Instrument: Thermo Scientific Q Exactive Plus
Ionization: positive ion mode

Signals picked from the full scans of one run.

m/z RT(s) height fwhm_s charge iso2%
113.963 18 1.6e6 21 - -
98.512 22 2.8e6 21 - -
158.961 23 9.6e5 21 - -
149.023 23 5.8e5 22 - -
118.086 25 2.7e6 21 - -
88.076 29 1.8e6 25 - -
114.091 33 2.3e6 17 - -
84.960 38 3.7e6 2 - -
90.526 38 3.6e6 2 - -
146.165 38 3.6e6 4 1 -
300.160 38 1.5e6 3 2 -
210.128 38 1.0e6 5 2 -
201.123 38 7.6e5 4 - -
152.110 38 5.4e5 3 - -
192.118 38 4.7e5 5 - -
125.986 38 3.5e6 2 - -
102.091 38 2.8e6 2 - -
228.613 38 1.2e6 5 - -
129.138 38 8.2e5 7 - -
233.136 38 5.8e5 4 - -
142.073 38 5.8e5 5 - -
215.126 38 5.0e5 4 - -
99.531 39 2.1e6 3 - -
112.112 39 8.7e5 7 - -
141.051 40 3.5e6 4 1 16
260.010 40 3.5e6 4 - -
425.951 40 3.2e6 3 1 -
201.973 40 3.2e6 3 - -
400.938 40 3.0e6 3 - -
283.026 40 2.9e6 4 - -
89.107 40 2.7e6 4 - -
92.044 40 2.7e6 3 - -
424.955 40 2.6e6 3 - -
140.526 40 2.6e6 3 - -
88.990 40 2.3e6 4 - -
128.519 40 2.1e6 3 - -
140.027 40 1.9e6 3 - -
245.994 40 1.9e6 4 - -
87.993 40 1.9e6 4 - -
401.939 40 1.8e6 3 - -
269.948 40 1.7e6 3 - -
402.935 40 1.7e6 3 - -
142.035 40 1.6e6 4 - -
95.545 40 1.5e6 4 - -
288.955 40 1.5e6 4 - -
287.959 40 1.4e6 4 - -
234.961 40 1.4e6 3 - -
270.945 40 1.4e6 3 - -
382.927 40 1.3e6 3 - -
355.979 40 1.3e6 3 - -
114.022 40 1.3e6 4 - -
124.024 40 1.2e6 4 - -
261.011 40 1.1e6 3 - -
262.007 40 1.0e6 4 - -
165.051 40 9.9e5 4 - -
284.026 40 9.9e5 3 - -
187.056 40 9.7e5 4 - -
227.984 40 9.6e5 3 - -
285.023 40 8.3e5 3 - -
269.010 40 7.8e5 3 - -
314.953 40 7.4e5 3 - -
410.922 40 7.1e5 3 - -
327.984 40 7.0e5 3 - -
115.081 40 6.2e5 3 - -
496.908 40 6.0e5 3 - -
339.966 40 5.5e5 3 - -
103.551 40 4.6e5 4 - -
114.558 40 4.6e5 4 - -
286.958 41 4.1e6 4 - -
268.947 41 3.9e6 4 - -
105.003 41 3.9e6 4 - -
118.035 41 3.5e6 4 - -
149.952 41 3.3e6 5 - -
109.081 41 3.3e6 4 - -
202.970 41 3.1e6 4 - -
112.087 41 3.0e6 4 - -
309.974 41 2.4e6 4 - -
171.098 41 2.3e6 4 - -
91.027 41 2.3e6 4 - -
136.008 41 2.2e6 3 - -
263.933 41 2.2e6 2 - -
251.160 41 2.0e6 4 - -
337.968 41 1.8e6 4 - -
124.086 41 1.6e6 4 - -
156.014 41 1.5e6 4 - -
100.547 41 1.5e6 4 - -
353.946 41 1.5e6 2 - -
97.991 41 1.4e6 3 - -
280.993 41 1.4e6 2 - -
265.930 41 1.3e6 2 - -
153.948 41 1.3e6 4 - -
468.913 41 1.3e6 2 - -
383.928 41 1.3e6 3 - -
310.975 41 1.2e6 3 - -
185.023 41 1.2e6 3 - -
88.952 41 9.5e5 3 - -
192.061 41 9.2e5 4 - -
247.165 41 9.1e5 4 - -
147.516 41 9.1e5 4 - -
104.120 41 8.9e5 4 - -
